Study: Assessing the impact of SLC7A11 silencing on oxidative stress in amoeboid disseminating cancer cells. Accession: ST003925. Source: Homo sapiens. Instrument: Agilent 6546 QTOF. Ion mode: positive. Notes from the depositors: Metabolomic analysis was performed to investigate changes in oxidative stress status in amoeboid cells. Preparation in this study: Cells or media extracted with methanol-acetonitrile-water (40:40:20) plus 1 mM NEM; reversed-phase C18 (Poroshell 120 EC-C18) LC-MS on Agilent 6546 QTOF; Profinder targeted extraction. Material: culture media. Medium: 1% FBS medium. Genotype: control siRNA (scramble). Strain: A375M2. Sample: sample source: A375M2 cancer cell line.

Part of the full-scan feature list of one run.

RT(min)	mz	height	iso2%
12.98	1239.896	8.1e3	-
12.98	1085.028	7.4e3	-
12.99	1161.319	1.4e4	-
12.99	1240.477	8.5e3	-
12.99	1085.040	8.0e3	-
12.99	1085.400	7.4e3	-
12.99	625.125	6.5e3	-
12.99	257.055	6.2e3	-
13.01	1240.184	1.4e4	-
13.01	1240.049	1.2e4	-
13.01	425.131	1.0e4	-
13.01	1239.905	9.5e3	-
13.01	1239.878	9.5e3	-
13.01	1085.161	9.0e3	-
13.03	277.136	2.1e4	-
13.03	1240.313	9.4e3	-
13.03	795.069	7.6e3	-
13.03	1446.719	6.6e3	-
13.04	523.171	1.8e4	-
13.04	1240.333	1.0e4	-
13.04	1240.034	1.0e4	-
13.04	483.178	9.7e3	-
13.04	1446.706	7.6e3	-
13.04	1240.347	6.9e3	-
13.06	356.152	9.1e3	-
13.11	371.234	2.7e4	-
13.21	389.244	1.1e4	-
13.28	398.125	9.5e3	-
13.38	338.151	1.1e4	-
13.39	389.107	1.1e4	-
13.41	346.253	3.4e4	-
13.41	367.126	1.9e4	-
13.43	290.112	1.3e4	-
13.44	269.130	7.1e3	-
13.46	306.176	8.2e3	-
13.48	190.083	1.3e4	-
13.49	371.234	1.9e4	-
13.54	189.066	4.8e4	-
13.54	713.156	2.8e4	-
13.54	307.105	2.5e4	-
13.54	354.074	2.0e4	-
13.54	549.007	1.6e4	-
13.54	142.029	1.6e4	-
13.54	1041.231	1.5e4	-
13.54	186.019	1.4e4	-
13.54	707.141	1.0e4	-
13.54	153.997	7.5e3	-
13.54	346.086	6.3e3	-
13.56	373.055	4.6e4	-
13.56	379.063	3.0e4	-
13.56	419.051	1.9e4	-
13.56	253.127	1.5e4	-
13.56	735.138	1.5e4	-
13.56	239.075	1.4e4	-
13.56	883.099	1.4e4	-
13.56	345.051	8.8e3	-
13.56	266.544	8.7e3	-
13.56	181.071	8.3e3	-
13.56	138.020	7.0e3	-
13.58	389.107	2.3e4	-
13.58	367.126	9.7e3	-
13.58	198.949	6.6e3	-
13.59	521.156	1.3e4	-
13.61	320.155	1.8e4	-
13.66	773.262	1.7e4	-
13.66	376.143	9.6e3	-
13.71	333.245	2.1e4	-
13.81	266.168	2.1e4	-
13.81	472.216	1.5e4	-
13.81	198.182	6.3e3	-
13.85	553.379	6.8e3	-
13.88	488.290	7.5e3	-
13.90	158.958	1.2e4	-
13.95	706.208	8.1e3	-
14.11	353.111	9.1e3	-
14.11	538.389	7.8e3	-
14.11	335.100	6.5e3	-
14.13	709.186	2.0e4	-
14.13	309.121	6.4e3	-
14.18	447.285	1.5e4	-
14.20	246.148	7.2e3	-
14.21	289.136	6.5e3	-
14.30	424.105	3.1e4	-
14.30	514.294	9.2e3	-
14.31	536.274	1.9e4	-
14.35	242.280	2.3e4	-
14.35	589.445	1.3e4	-
14.36	611.426	1.7e4	-
14.46	946.371	4.6e4	17
14.46	1273.448	4.5e4	34
14.46	332.595	3.5e4	-
14.46	710.187	2.8e4	-
14.46	323.590	2.1e4	-
14.46	645.207	1.5e4	-
14.46	481.164	1.4e4	-
14.46	694.211	8.6e3	-
14.46	315.600	8.5e3	-
14.46	299.160	6.5e3	-
14.48	248.139	3.4e4	-
14.48	183.115	3.2e4	-
14.48	257.150	3.2e4	-
14.48	619.296	2.9e4	-
14.48	132.093	1.8e4	-
14.48	643.262	1.3e4	-
14.48	840.144	1.2e4	-
14.48	337.115	1.2e4	-
14.50	320.136	1.1e4	-
14.50	345.082	9.9e3	-
14.51	316.110	1.1e4	-
14.53	337.193	6.8e3	-
14.58	539.146	2.5e4	-
14.58	501.190	1.0e4	-
14.66	212.115	1.1e4	-
14.71	320.254	3.4e4	-
14.71	147.078	1.8e4	-
14.71	611.430	6.9e3	-
14.71	119.083	6.4e3	-
14.73	336.248	1.8e4	-
14.73	477.158	6.7e3	-
14.75	196.905	2.5e4	-
14.76	102.924	7.9e3	-
14.76	365.188	6.5e3	-
14.80	557.213	1.3e4	-
14.80	116.939	6.9e3	-
14.85	313.353	1.5e4	-
14.86	274.270	2.7e4	-
14.86	213.143	2.5e4	-
14.86	453.204	1.6e4	-
14.88	338.337	4.2e4	-
14.88	377.345	2.5e4	-
14.88	555.198	2.2e4	-
14.90	320.326	9.1e3	-
14.90	301.280	7.1e3	-
14.90	240.229	7.1e3	-
14.93	318.296	1.8e4	-
14.93	877.528	7.1e3	-
14.95	501.191	2.3e4	-
14.95	340.277	9.3e3	-
14.96	1037.571	1.1e4	-
14.96	230.245	8.1e3	-
14.96	1053.565	6.6e3	-
14.98	118.919	1.6e4	-
15.01	362.321	7.0e3	-
15.06	249.218	2.5e4	-
15.06	773.264	7.6e3	-
15.08	399.193	1.7e4	-
15.10	505.328	3.6e4	7
15.10	501.191	2.4e4	-
15.10	548.333	1.0e4	-
15.10	240.229	9.3e3	-
15.10	585.142	7.7e3	-
15.11	365.272	1.9e4	-
15.11	343.291	9.7e3	-
15.13	214.915	3.2e4	-
15.13	270.072	1.0e4	-
15.15	353.225	1.1e4	-
15.16	627.643	9.2e3	-
15.18	539.147	2.2e4	-
15.18	388.132	7.7e3	-
15.18	1039.331	6.9e3	-
15.20	1037.573	1.5e4	38
15.20	583.248	7.0e3	-
15.21	339.173	7.0e3	-
15.23	451.224	8.6e3	-
15.26	353.385	1.0e4	-
15.31	250.174	1.6e4	-
15.31	471.214	7.7e3	-
15.33	397.178	1.4e4	-
15.33	466.235	1.3e4	-
15.35	733.273	1.8e4	-
15.35	789.237	6.2e3	-
15.36	236.897	1.1e4	-
15.36	441.204	1.1e4	-
15.36	1273.446	6.3e3	-
15.40	332.327	6.4e3	-
15.41	261.221	2.3e4	-
15.45	458.341	8.0e3	-
15.46	301.071	1.8e4	-
15.46	279.090	7.6e3	-
15.48	614.173	7.6e3	-
15.50	435.149	3.0e4	-
15.50	684.155	2.1e4	-
15.50	320.200	1.2e4	-
15.50	638.150	8.9e3	-
15.51	426.159	7.8e3	-
15.61	332.596	8.2e3	-
15.63	214.250	3.0e4	-
15.63	1162.620	3.0e4	33
15.63	626.238	2.7e4	12
15.65	1178.611	1.7e4	35
15.66	414.295	1.6e4	-
15.66	1078.302	1.1e4	-
15.66	367.132	1.0e4	-
15.68	472.298	3.5e4	-
15.68	453.071	2.6e4	-
15.68	432.306	1.4e4	-
15.68	494.278	6.9e3	-
15.71	230.245	2.1e4	-
15.71	547.237	6.7e3	-
15.71	1148.405	6.5e3	-
15.73	523.174	2.3e4	-
15.73	539.148	1.1e4	-
15.75	381.184	2.1e4	-
15.75	628.338	6.2e3	-
15.78	387.317	1.1e4	-
15.80	228.266	8.5e3	-
15.80	387.137	8.1e3	-
15.81	207.030	6.4e3	-
15.83	273.088	3.8e4	-
15.86	435.231	1.1e4	-
15.88	611.239	2.0e4	-
15.90	409.174	7.3e3	-
15.91	773.267	3.9e4	12
15.95	467.154	2.9e4	-
15.98	158.152	4.1e4	-
15.98	272.255	1.3e4	-
15.98	102.090	1.1e4	-
15.98	294.237	8.3e3	-
16.00	649.625	7.9e3	-
16.00	342.369	7.0e3	-
16.00	389.180	6.2e3	-
16.01	306.174	7.7e3	-
16.01	402.317	7.4e3	-
16.03	563.370	2.0e4	11
16.03	1162.619	1.9e4	31
16.03	363.294	8.2e3	-
16.03	296.179	7.1e3	-
16.03	1178.612	6.6e3	42
16.05	472.298	6.7e3	-
16.06	273.106	2.4e4	-
16.08	247.128	3.2e4	-
16.08	341.385	1.7e4	-
16.10	326.374	1.6e4	-
16.13	277.250	2.5e4	-
16.15	626.238	1.0e4	-
16.20	353.199	8.0e3	-
16.21	538.246	8.9e3	-
16.23	122.070	6.6e3	-
16.28	271.185	1.2e4	-
16.28	455.220	1.1e4	-
16.28	486.162	7.9e3	-
16.28	342.369	7.9e3	-
16.28	1287.663	7.3e3	49
16.30	789.241	2.8e4	21
16.30	555.387	8.9e3	-
16.31	353.226	1.3e4	-
16.33	340.354	1.1e4	-
16.33	409.175	6.5e3	-
16.35	265.102	1.9e4	-
16.36	329.312	8.2e3	-
16.40	339.151	2.1e4	-
16.40	277.177	2.0e4	-
16.40	1067.782	7.8e3	-
16.40	262.141	7.7e3	-
16.41	309.127	3.2e4	-
16.41	342.370	8.5e3	-
16.41	333.134	6.3e3	-
16.45	253.261	3.7e4	-
16.46	648.221	4.1e4	-
16.50	337.122	2.4e4	-
16.50	555.372	1.0e4	-
16.56	1067.804	7.5e3	-
16.58	309.127	2.5e4	-
16.58	419.236	1.9e4	-
16.58	489.298	1.2e4	-
16.58	435.209	9.2e3	29
16.60	546.347	7.9e3	-
16.61	342.370	1.2e4	-
16.63	664.195	1.2e4	-
16.65	340.354	1.7e4	-
16.66	220.932	7.7e3	-
16.66	785.271	6.5e3	-
16.68	769.296	2.3e4	16
16.68	104.106	8.7e3	-
16.68	447.122	7.3e3	-
16.70	524.366	7.4e3	-
16.71	372.117	7.6e3	-
16.71	335.215	6.8e3	-
16.71	898.314	6.7e3	-
16.73	299.180	1.0e4	-
16.76	519.251	1.1e4	-
16.78	340.354	1.7e4	-
16.81	619.192	8.7e3	-
16.83	417.140	3.2e4	-
16.83	419.156	1.8e4	-
16.83	349.131	1.2e4	-
16.83	555.388	1.0e4	-
16.85	355.146	4.3e4	-
16.85	311.182	3.8e4	-
16.85	255.120	3.3e4	-
16.85	237.110	2.4e4	-
16.85	209.115	2.3e4	-
16.85	293.067	9.0e3	-
16.85	423.132	7.1e3	-
16.85	349.138	7.1e3	-
16.86	403.195	1.5e4	-
16.86	570.361	8.0e3	-
16.88	383.180	6.2e3	-
16.90	342.370	1.8e4	-
16.90	515.278	1.4e4	-
16.93	369.185	2.6e4	-
16.96	340.353	2.2e4	-
16.96	374.323	1.9e4	-
16.98	277.175	1.0e4	-
17.01	451.160	3.2e4	-
17.01	365.310	2.8e4	-
17.01	789.242	1.6e4	23
17.01	393.304	1.2e4	-
17.01	879.711	8.4e3	-
17.01	343.328	8.3e3	-
17.03	449.144	1.2e4	-
17.03	371.323	1.2e4	-
17.03	268.261	6.7e3	-
17.08	242.282	3.3e4	-
17.11	513.262	7.1e3	-
17.13	258.277	1.5e4	-
17.15	373.159	1.3e4	-
17.15	556.365	6.9e3	-
17.16	319.055	1.5e4	-
17.16	355.242	6.7e3	-
17.20	412.317	4.9e4	6
17.20	315.153	6.5e3	-
17.21	507.194	1.1e4	-
17.23	256.297	8.9e3	-
17.23	256.261	7.7e3	-
17.25	474.256	4.3e4	6
17.25	342.370	3.0e4	-
17.25	951.590	2.6e4	24
17.25	967.581	6.8e3	-
17.25	415.207	6.7e3	-
17.26	827.463	9.4e3	-
17.31	391.326	1.7e4	-
17.31	359.143	7.0e3	-
17.33	617.243	2.1e4	-
17.33	340.373	6.3e3	-
17.35	340.354	2.8e4	-
17.35	555.390	1.1e4	-
17.36	329.133	9.8e3	-
17.40	395.164	1.8e4	-
17.40	118.085	7.8e3	-
17.43	393.148	8.5e3	-
17.45	339.117	2.5e4	12
17.45	339.151	1.1e4	-
17.45	107.085	7.6e3	-
17.45	135.079	7.5e3	-
17.45	163.074	7.3e3	-
17.45	269.136	7.3e3	-
17.46	453.169	2.6e4	9
17.46	241.141	9.3e3	-
17.46	469.142	7.4e3	-
17.51	417.140	1.2e4	-
17.51	569.377	6.9e3	-
17.51	547.340	6.5e3	-
17.53	321.128	2.6e4	-
17.53	409.180	1.8e4	-
17.53	367.149	9.2e3	-
17.55	760.578	1.1e4	-
17.55	963.496	8.0e3	-
17.55	493.242	6.3e3	-
17.56	335.216	9.7e3	-
17.60	919.470	2.9e4	16
17.60	471.230	9.0e3	-
17.60	343.148	6.5e3	-
17.61	555.383	1.2e4	-
17.61	943.660	8.0e3	-
17.63	305.281	1.2e4	-
17.65	399.145	3.7e4	8
17.65	771.513	2.4e4	23
17.65	555.367	1.8e4	-
17.65	913.545	1.3e4	25
17.65	235.131	1.0e4	-
17.65	647.386	6.8e3	-
17.66	411.195	2.7e4	9
17.66	318.313	1.2e4	-
17.66	273.086	7.2e3	-
17.68	427.169	6.5e3	-
17.73	307.222	1.0e4	-
17.73	451.190	8.9e3	-
17.73	249.108	8.7e3	-
17.75	423.195	9.7e3	-
17.76	539.205	3.4e4	-
17.76	555.179	8.6e3	-
17.78	310.232	1.3e4	-
17.78	315.154	1.3e4	-
17.78	824.634	8.2e3	-
17.78	342.370	7.3e3	-
17.78	783.564	6.2e3	-
17.81	682.351	8.5e3	-
17.81	554.592	8.1e3	-
17.83	407.164	1.2e4	-
17.93	337.232	1.1e4	-
17.96	507.215	7.3e3	-
17.96	369.258	6.7e3	-
17.98	493.243	1.2e4	-
18.00	963.496	1.9e4	18
18.00	300.287	7.6e3	-
18.01	249.180	6.5e3	-
18.01	415.300	6.1e3	-
18.03	555.387	1.6e4	-
18.03	425.284	1.4e4	-
